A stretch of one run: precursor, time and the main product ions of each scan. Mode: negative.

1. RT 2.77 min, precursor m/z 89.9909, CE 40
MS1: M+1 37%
60.9924 : 1000; 61.9958 : 42;
89.9911 : 49

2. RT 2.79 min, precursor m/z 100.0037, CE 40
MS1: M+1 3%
72.9926 : 1000; 100.0037 : 122

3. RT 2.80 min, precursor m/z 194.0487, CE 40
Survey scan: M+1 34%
75.9519 : 116; 79.9571 : 634;
150.9944 : 147; 194.0492 : 1000

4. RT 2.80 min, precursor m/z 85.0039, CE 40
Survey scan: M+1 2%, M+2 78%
57.9927 : 51; 85.0039 : 1000

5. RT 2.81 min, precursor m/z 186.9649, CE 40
60.9924 : 228; 88.9876 : 1000;
110.1660 : 37; 132.9174 : 51

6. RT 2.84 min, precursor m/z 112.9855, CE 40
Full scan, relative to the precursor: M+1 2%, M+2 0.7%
68.9952 : 1000; 112.9857 : 28

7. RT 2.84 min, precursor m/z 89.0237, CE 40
60.9924 : 1000

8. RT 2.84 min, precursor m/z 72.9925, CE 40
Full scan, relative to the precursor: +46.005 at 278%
52.5893 : 20; 64.7301 : 23;
69.8259 : 23; 72.9927 : 1000

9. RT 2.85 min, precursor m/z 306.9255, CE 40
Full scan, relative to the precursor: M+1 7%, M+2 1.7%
90.9711 : 313; 144.9456 : 1000;
216.9303 : 133

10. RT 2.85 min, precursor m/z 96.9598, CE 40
78.9585 : 1000; 79.9567 : 32;
96.9599 : 726

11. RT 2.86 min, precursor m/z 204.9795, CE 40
60.9926 : 125; 61.0096 : 314;
88.9877 : 1000; 104.9784 : 64;
114.9846 : 70; 116.9779 : 80;
132.9950 : 212; 158.9514 : 82;
160.9671 : 81; 177.7804 : 57

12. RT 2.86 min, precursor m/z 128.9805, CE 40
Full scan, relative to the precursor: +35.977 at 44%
60.9924 : 115; 70.0627 : 102;
88.9876 : 1000; 110.9701 : 730

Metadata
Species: Canis lupus familiaris
Mass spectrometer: Thermo Q Exactive Orbitrap
Material: serum
This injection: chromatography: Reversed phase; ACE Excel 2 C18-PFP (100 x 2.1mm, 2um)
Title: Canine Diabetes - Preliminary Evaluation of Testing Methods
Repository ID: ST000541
